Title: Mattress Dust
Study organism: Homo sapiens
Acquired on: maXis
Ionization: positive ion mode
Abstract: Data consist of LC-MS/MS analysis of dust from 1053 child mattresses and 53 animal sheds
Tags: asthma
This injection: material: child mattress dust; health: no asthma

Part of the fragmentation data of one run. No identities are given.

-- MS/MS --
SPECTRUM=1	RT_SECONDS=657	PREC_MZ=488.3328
"m/z","int"
"133.087","5"
"144.078","5"
"166.091","2"
"177.113","5"
"333.190","3"
"377.216","4"
"421.240","4"
"463.243","2"
"481.264","6"
"482.269","3"
"488.332","100"

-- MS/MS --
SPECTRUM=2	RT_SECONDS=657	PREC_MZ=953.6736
"m/z","int"
"133.087","2"
"177.114","2"
"949.733","1"
"950.727","2"
"953.673","100"

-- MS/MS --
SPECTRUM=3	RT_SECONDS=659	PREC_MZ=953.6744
"m/z","int"
"865.616","5"
"953.673","100"

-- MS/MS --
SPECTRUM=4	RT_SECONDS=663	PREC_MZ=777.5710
"m/z","int"
"775.561","1"
"777.572","100"

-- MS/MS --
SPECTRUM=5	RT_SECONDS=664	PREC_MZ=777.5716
"m/z","int"
"777.572","100"

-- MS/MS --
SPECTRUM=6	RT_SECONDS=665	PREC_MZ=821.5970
"m/z","int"
"177.111","1"
"821.596","100"

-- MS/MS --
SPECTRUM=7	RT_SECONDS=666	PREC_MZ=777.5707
"m/z","int"
"777.570","100"

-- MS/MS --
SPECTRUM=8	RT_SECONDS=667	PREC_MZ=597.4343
"m/z","int"
"597.432","100"
"597.569","4"

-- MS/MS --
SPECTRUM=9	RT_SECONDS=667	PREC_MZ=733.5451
"m/z","int"
"731.523","1"
"733.544","100"

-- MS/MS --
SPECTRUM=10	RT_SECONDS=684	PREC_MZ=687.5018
"m/z","int"
"311.298","7"
"312.298","4"
"685.496","13"
"687.502","100"

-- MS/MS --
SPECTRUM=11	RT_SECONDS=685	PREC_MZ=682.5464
"m/z","int"
"161.121","5"
"311.295","100"
"312.300","21"
"682.542","15"

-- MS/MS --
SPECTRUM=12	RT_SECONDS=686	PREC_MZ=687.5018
"m/z","int"
"177.114","3"
"389.339","3"
"685.489","8"
"687.503","100"

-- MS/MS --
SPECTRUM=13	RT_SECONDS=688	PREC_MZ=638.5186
"m/z","int"
"117.090","5"
"255.232","7"
"283.259","6"
"309.284","8"
"311.295","100"
"312.296","29"
"339.326","7"
"638.525","12"

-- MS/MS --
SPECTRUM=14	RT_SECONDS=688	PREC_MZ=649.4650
"m/z","int"
"649.383","5"
"649.464","100"

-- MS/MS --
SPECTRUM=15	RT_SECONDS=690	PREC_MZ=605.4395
"m/z","int"
"605.439","100"

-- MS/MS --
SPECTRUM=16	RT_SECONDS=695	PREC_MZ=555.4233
"m/z","int"
"124.089","5"
"553.439","9"
"555.422","100"

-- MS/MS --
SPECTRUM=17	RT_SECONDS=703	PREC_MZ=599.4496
"m/z","int"
"599.449","100"

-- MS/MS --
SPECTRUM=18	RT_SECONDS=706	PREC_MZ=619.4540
"m/z","int"
"616.479","4"
"617.474","7"
"619.453","100"

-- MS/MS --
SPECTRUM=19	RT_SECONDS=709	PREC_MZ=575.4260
"m/z","int"
"282.279","5"
"295.311","9"
"351.179","6"
"575.429","100"

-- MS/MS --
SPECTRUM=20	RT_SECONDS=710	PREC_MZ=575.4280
"m/z","int"
"282.275","3"
"283.263","4"
"572.458","3"
"573.446","3"
"575.429","100"

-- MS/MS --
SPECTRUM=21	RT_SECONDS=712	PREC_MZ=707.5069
"m/z","int"
"705.497","6"
"707.507","100"

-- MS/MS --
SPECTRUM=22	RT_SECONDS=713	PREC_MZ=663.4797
"m/z","int"
"199.170","4"
"405.217","3"
"489.351","3"
"660.479","4"
"661.465","11"
"663.480","100"

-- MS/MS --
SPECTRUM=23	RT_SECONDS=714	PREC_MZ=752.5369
"m/z","int"
"227.200","26"
"752.537","100"

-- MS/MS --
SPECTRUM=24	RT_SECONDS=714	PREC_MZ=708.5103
"m/z","int"
"705.492","5"
"708.509","100"

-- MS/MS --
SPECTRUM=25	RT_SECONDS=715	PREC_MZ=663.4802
"m/z","int"
"141.053","1"
"489.344","1"
"661.470","2"
"663.480","100"

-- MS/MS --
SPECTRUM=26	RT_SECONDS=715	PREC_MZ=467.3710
"m/z","int"
"329.172","6"
"467.370","100"

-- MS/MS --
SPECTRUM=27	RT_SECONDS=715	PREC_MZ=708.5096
"m/z","int"
"705.486","4"
"706.482","3"
"708.508","100"

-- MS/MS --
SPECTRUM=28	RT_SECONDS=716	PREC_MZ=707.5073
"m/z","int"
"149.095","2"
"227.203","1"
"257.135","1"
"483.257","1"
"704.554","1"
"705.498","1"
"707.506","100"

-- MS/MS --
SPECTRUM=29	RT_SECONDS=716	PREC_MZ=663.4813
"m/z","int"
"439.225","1"
"661.477","2"
"663.481","100"

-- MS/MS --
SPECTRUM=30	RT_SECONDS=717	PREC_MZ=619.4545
"m/z","int"
"199.172","3"
"395.201","2"
"619.455","100"
